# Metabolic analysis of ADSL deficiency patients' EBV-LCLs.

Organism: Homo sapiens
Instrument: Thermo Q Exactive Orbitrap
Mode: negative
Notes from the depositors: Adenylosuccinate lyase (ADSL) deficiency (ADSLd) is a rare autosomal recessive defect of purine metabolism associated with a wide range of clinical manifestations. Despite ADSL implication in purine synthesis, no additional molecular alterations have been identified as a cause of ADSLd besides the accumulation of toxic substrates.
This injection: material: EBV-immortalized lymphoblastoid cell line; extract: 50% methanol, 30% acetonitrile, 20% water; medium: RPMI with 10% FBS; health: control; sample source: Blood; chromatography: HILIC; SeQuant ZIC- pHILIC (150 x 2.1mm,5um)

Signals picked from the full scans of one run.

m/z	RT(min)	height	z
125.004	9.26	3.2e5	-
335.096	9.26	3.0e5	-
207.990	9.26	2.9e5	-
499.052	9.26	1.7e5	-
146.046	9.26	1.4e5	-
668.031	9.26	8.4e4	-
85.030	9.28	3.8e5	-
79.957	9.28	3.3e5	-
418.001	9.28	3.3e5	-
79.957	9.28	1.5e5	-
145.062	9.28	1.2e5	-
646.049	9.28	9.2e4	-
771.064	9.28	6.7e4	-
793.047	9.28	6.4e4	-
273.000	9.30	2.3e5	-
298.972	9.30	1.7e5	-
299.969	9.30	1.7e5	-
221.150	9.30	8.1e4	-
269.103	9.30	6.9e4	-
711.995	9.30	6.1e4	-
375.950	9.32	2.7e5	-
376.969	9.32	1.7e5	-
149.097	9.32	1.4e5	-
123.970	9.32	1.2e5	-
199.098	9.32	8.3e4	-
154.037	9.32	6.8e4	-
123.993	9.34	2.5e5	-
457.994	9.34	1.1e5	-
345.098	9.34	1.1e5	-
523.965	9.34	6.2e4	-
124.022	9.36	3.3e5	-
194.049	9.36	1.5e5	-
124.040	9.36	1.2e5	-
219.164	9.36	1.2e5	-
315.058	9.36	7.2e4	-
219.192	9.36	5.9e4	-
95.980	9.38	4.7e5	-
115.040	9.38	4.7e5	-
208.985	9.40	2.2e5	-
269.964	9.40	2.1e5	-
321.050	9.40	1.3e5	-
206.010	9.40	9.3e4	-
251.148	9.40	7.5e4	-
371.066	9.40	6.8e4	-
88.040	9.43	5.9e5	-
125.900	9.43	3.9e5	-
359.120	9.43	8.1e4	-
114.936	9.45	9.2e4	-
299.118	9.45	7.4e4	-
317.040	9.45	6.9e4	-
113.025	9.47	4.8e5	-
277.048	9.47	3.1e5	-
71.014	9.47	2.0e5	-
130.046	9.47	1.8e5	-
189.088	9.47	1.1e5	-
136.863	9.47	6.2e4	-
143.035	9.49	2.5e5	-
149.045	9.49	1.3e5	-
131.048	9.49	9.6e4	-
204.019	9.49	6.3e4	-
170.043	9.51	7.0e5	1
261.109	9.51	2.7e5	-
417.189	9.51	2.4e5	1
259.082	9.51	7.7e4	-
215.029	9.51	7.6e4	-
323.084	9.51	7.4e4	-
161.057	9.51	7.3e4	-
220.083	9.51	7.2e4	-
190.010	9.51	6.4e4	-
119.035	9.53	3.0e5	-
214.033	9.53	2.3e5	-
158.046	9.53	1.3e5	-
226.039	9.53	9.5e4	-
305.016	9.53	7.5e4	-
192.026	9.53	7.3e4	-
351.142	9.53	7.3e4	-
389.056	9.53	7.0e4	-
257.998	9.53	6.9e4	-
198.038	9.53	6.4e4	-
283.091	9.55	4.3e5	-
349.162	9.55	2.6e5	-
215.093	9.55	1.3e5	-
254.026	9.55	1.3e5	-
130.035	9.55	1.0e5	-
194.059	9.55	9.8e4	-
276.008	9.55	9.5e4	-
83.036	9.55	7.6e4	-
330.061	9.55	6.8e4	-
319.094	9.55	6.4e4	-
304.017	9.57	8.0e5	-
193.072	9.57	1.7e5	-
144.067	9.57	9.5e4	-
255.088	9.57	7.1e4	-
211.082	9.57	6.3e4	-
103.999	9.59	6.0e5	-
76.970	9.59	3.9e5	-
205.832	9.59	1.5e5	-
170.102	9.59	1.2e5	-
196.867	9.59	1.0e5	-
268.104	9.59	8.9e4	-
341.980	9.59	8.8e4	-
283.103	9.61	1.2e5	-
243.088	9.61	9.8e4	-
250.037	9.61	9.7e4	-
164.035	9.63	2.6e5	-
262.006	9.63	1.5e5	-
242.104	9.63	1.3e5	-
227.093	9.63	1.0e5	-
125.024	9.63	8.6e4	-
205.072	9.63	7.2e4	-
94.993	9.63	7.1e4	-
73.030	9.66	4.7e5	-
334.126	9.66	3.4e5	-
122.968	9.66	1.3e5	-
96.985	9.66	1.1e5	-
231.099	9.66	7.8e4	-
216.036	9.66	6.9e4	-
239.093	9.66	6.2e4	-
170.997	9.68	8.4e5	-
96.970	9.68	7.7e5	-
162.077	9.68	2.3e5	-
239.077	9.68	1.1e5	-
302.073	9.68	1.1e5	-
307.103	9.68	9.5e4	-
371.066	9.68	7.1e4	-
140.986	9.68	6.7e4	-
288.120	9.70	3.1e5	-
152.044	9.70	3.1e5	-
156.067	9.70	1.9e5	-
89.044	9.70	1.8e5	-
156.943	9.70	1.2e5	-
110.072	9.70	8.8e4	-
343.064	9.70	6.6e4	-
76.970	9.72	4.1e5	-
192.037	9.72	1.3e5	-
258.009	9.72	1.2e5	-
394.147	9.72	1.0e5	-
387.166	9.72	8.3e4	-
177.040	9.72	7.1e4	-
411.090	9.72	6.1e4	-
307.114	9.72	6.0e4	-
229.072	9.74	1.5e5	-
219.186	9.74	1.0e5	-
181.072	9.74	9.3e4	-
214.045	9.74	7.5e4	-
219.088	9.74	6.1e4	-
176.044	9.76	2.4e5	-
192.988	9.76	2.3e5	-
328.028	9.76	1.9e5	-
239.040	9.76	9.1e4	-
331.114	9.76	6.3e4	-
256.096	9.78	4.0e5	-
197.022	9.78	3.2e5	-
155.059	9.78	1.1e5	-
340.078	9.78	9.3e4	-
225.796	9.78	6.2e4	-
226.049	9.80	1.5e5	-
288.077	9.80	1.4e5	-
285.537	9.80	1.3e5	-
302.101	9.80	1.2e5	-
348.097	9.80	1.1e5	-
230.020	9.80	9.4e4	-
242.080	9.80	7.0e4	-
229.083	9.80	7.0e4	-
594.063	9.82	7.0e4	-
159.066	9.84	1.9e5	-
285.064	9.84	1.4e5	-
241.012	9.84	1.3e5	-
137.036	9.84	1.1e5	-
262.145	9.84	7.8e4	-
78.959	9.84	6.3e4	-
271.061	9.84	6.2e4	-
207.087	9.84	6.1e4	-
110.008	9.86	8.7e4	-
94.993	9.86	8.5e4	-
115.040	9.89	4.6e5	-
253.970	9.89	1.7e5	-
249.109	9.89	1.5e5	-
222.765	9.89	1.2e5	-
331.072	9.89	7.9e4	-
486.221	9.89	7.1e4	-
281.978	9.91	8.3e5	-
162.960	9.91	3.3e5	-
125.900	9.91	3.1e5	-
78.919	9.91	2.4e5	-
148.005	9.91	2.1e5	-
239.014	9.91	2.0e5	-
235.954	9.91	2.0e5	-
359.956	9.91	1.4e5	-
112.052	9.91	9.1e4	-
208.935	9.91	8.7e4	-
282.977	9.91	8.7e4	-
140.978	9.91	7.8e4	-
425.906	9.91	6.0e4	-
154.947	9.93	5.7e5	-
173.957	9.93	4.5e5	1
96.977	9.93	4.2e5	-
80.917	9.93	2.7e5	-
188.939	9.93	1.5e5	-
203.834	9.93	1.5e5	-
252.884	9.93	1.2e5	-
319.941	9.93	1.1e5	-
294.904	9.93	7.8e4	-
233.924	9.93	7.4e4	-
103.015	9.93	6.5e4	-
329.103	9.93	6.0e4	-
232.925	9.95	5.0e5	-
174.955	9.95	2.6e5	-
187.061	9.95	1.6e5	-
206.950	9.95	9.2e4	-
283.975	9.95	9.1e4	-
231.987	9.95	8.5e4	-
191.995	9.95	7.5e4	-
283.079	9.95	6.4e4	-
195.906	9.97	3.1e5	-
228.932	9.97	2.8e5	-
272.884	9.97	2.2e5	-
143.916	9.97	1.7e5	-
146.966	9.97	1.6e5	-
140.919	9.97	1.5e5	-
117.929	9.97	1.4e5	-
126.905	9.97	1.3e5	-
192.911	9.97	8.0e4	-
313.932	9.97	7.5e4	-
334.897	9.97	6.6e4	-
310.903	9.97	6.3e4	-
234.922	9.97	6.2e4	-
142.917	9.99	1.3e5	-
254.882	9.99	1.2e5	-
95.980	10.01	6.1e5	-
144.975	10.01	4.8e5	-
193.035	10.01	4.5e5	-
219.186	10.01	1.1e5	-
159.030	10.01	7.0e4	-
298.047	10.01	6.9e4	-
378.973	10.01	6.6e4	-
131.046	10.03	4.2e5	-
273.008	10.03	2.1e5	-
276.064	10.03	1.9e5	-
313.001	10.03	1.3e5	-
94.984	10.03	7.4e4	-
219.143	10.03	6.1e4	-
322.114	10.05	1.8e5	-
140.035	10.05	9.7e4	-
397.005	10.05	8.3e4	-
231.099	10.05	6.3e4	-
334.106	10.05	6.0e4	-
207.036	10.08	4.8e5	-
125.900	10.08	3.5e5	-
230.039	10.08	2.2e5	-
357.077	10.08	1.6e5	-
194.869	10.08	1.1e5	-
325.125	10.08	8.4e4	-
251.026	10.08	7.4e4	-
207.830	10.08	6.5e4	-
147.030	10.10	7.0e5	1
335.095	10.10	4.8e5	-
503.147	10.10	1.5e5	-
366.152	10.10	1.0e5	-
231.087	10.10	6.9e4	-
254.698	10.12	1.0e5	-
300.132	10.12	8.7e4	-
123.045	10.12	6.5e4	-
403.556	10.14	4.6e5	-
74.025	10.14	2.6e5	-
239.077	10.14	2.5e5	-
808.120	10.14	2.3e5	1
194.082	10.14	1.2e5	-
131.071	10.14	9.8e4	-
643.199	10.14	8.1e4	-
692.253	10.14	7.8e4	-
109.030	10.14	7.4e4	-
72.993	10.14	7.0e4	-
230.047	10.14	6.7e4	-
71.014	10.16	9.1e4	-
153.092	10.16	8.7e4	-
93.018	10.16	7.9e4	-
145.045	10.18	7.8e5	-
145.054	10.18	6.9e5	-
125.900	10.18	5.1e5	-
145.075	10.18	2.6e5	-
127.897	10.18	2.1e5	-
433.072	10.18	9.3e4	-
200.997	10.18	8.6e4	-
101.072	10.20	6.0e5	-
265.021	10.20	2.4e5	-
404.058	10.20	1.6e5	-
191.020	10.20	1.5e5	-
475.148	10.20	1.4e5	-
183.018	10.20	1.1e5	-
229.044	10.22	8.3e5	-
356.150	10.22	5.1e5	-
649.216	10.22	4.6e5	1
109.041	10.22	2.4e5	-
524.201	10.22	1.8e5	-
817.267	10.22	1.7e5	-
243.039	10.22	1.6e5	-
329.078	10.22	1.6e5	-
329.087	10.22	1.3e5	-
239.129	10.22	1.2e5	-
284.268	10.22	1.1e5	-
107.025	10.24	4.1e5	-
87.009	10.24	3.6e5	-
201.019	10.24	3.1e5	-
131.041	10.24	2.3e5	-
155.071	10.24	1.3e5	-
115.921	10.24	1.2e5	-
93.019	10.24	1.0e5	-
497.139	10.24	6.2e4	-
147.030	10.26	7.4e5	-
125.900	10.26	4.4e5	-
145.085	10.26	3.5e5	-
97.041	10.26	2.2e5	-
145.080	10.28	6.0e5	-
85.030	10.28	4.3e5	-
145.041	10.28	4.1e5	-
82.030	10.28	1.6e5	-
131.063	10.28	1.2e5	-
145.016	10.28	1.2e5	-
132.043	10.30	3.3e5	-
86.025	10.30	2.1e5	-
87.020	10.30	7.8e4	-
467.149	10.33	4.9e5	-
96.009	10.33	4.5e5	-
635.200	10.33	2.6e5	-
145.093	10.33	1.2e5	-
133.087	10.33	1.1e5	-
214.049	10.33	1.0e5	-
123.020	10.33	9.0e4	-
342.134	10.33	8.4e4	-
169.066	10.33	8.3e4	-
187.004	10.33	7.8e4	-
321.024	10.33	7.8e4	-
149.061	10.33	7.7e4	-
98.025	10.35	7.9e5	-
111.020	10.35	6.0e5	-
95.025	10.35	3.6e5	-
453.133	10.35	2.4e5	-
263.100	10.35	2.0e5	-
215.029	10.35	1.7e5	-
621.185	10.35	1.3e5	-
803.251	10.35	1.1e5	-
285.082	10.37	7.0e5	1
249.055	10.37	2.1e5	-
321.080	10.37	1.8e5	-
487.179	10.37	1.7e5	-
371.131	10.37	1.2e5	-
219.186	10.37	1.2e5	-
131.054	10.37	9.1e4	-
88.004	10.37	6.6e4	-
84.991	10.37	6.6e4	-
159.030	10.37	6.3e4	-
305.012	10.39	5.7e5	-
341.109	10.39	3.0e5	-
166.957	10.39	1.1e5	-
94.993	10.39	9.6e4	-
213.186	10.39	9.5e4	-
357.078	10.39	8.5e4	-
264.160	10.39	8.0e4	-
109.030	10.39	7.8e4	-
307.064	10.39	7.4e4	-
143.916	10.39	6.9e4	-
120.046	10.39	6.3e4	-
129.092	10.41	6.8e5	-
96.009	10.41	4.5e5	-
193.021	10.41	1.9e5	-
178.815	10.41	1.4e5	-
343.062	10.41	1.2e5	-
473.163	10.41	1.1e5	-
177.023	10.41	9.9e4	-
173.082	10.41	8.4e4	-
137.024	10.41	8.4e4	-
181.014	10.41	6.5e4	-
180.813	10.41	6.3e4	-
273.008	10.43	1.9e5	-
216.024	10.43	1.4e5	-
122.968	10.43	1.3e5	-
258.993	10.43	1.0e5	-
206.047	10.43	8.3e4	-
221.150	10.43	7.8e4	-
202.072	10.43	6.4e4	-
197.082	10.43	6.2e4	-
306.011	10.43	6.0e4	-
184.968	10.45	2.1e5	-
313.001	10.45	8.3e4	-
110.000	10.45	7.6e4	-
221.067	10.45	6.6e4	-
222.765	10.45	6.5e4	-
146.966	10.45	6.3e4	-
162.960	10.47	2.3e5	-
80.917	10.47	1.9e5	-
174.955	10.47	1.7e5	-
188.939	10.47	1.0e5	-
397.005	10.47	9.8e4	-
219.164	10.47	9.6e4	-
140.919	10.47	9.3e4	-
142.917	10.47	9.1e4	-
185.045	10.47	6.8e4	-
514.107	10.47	6.1e4	-
206.950	10.47	6.1e4	-
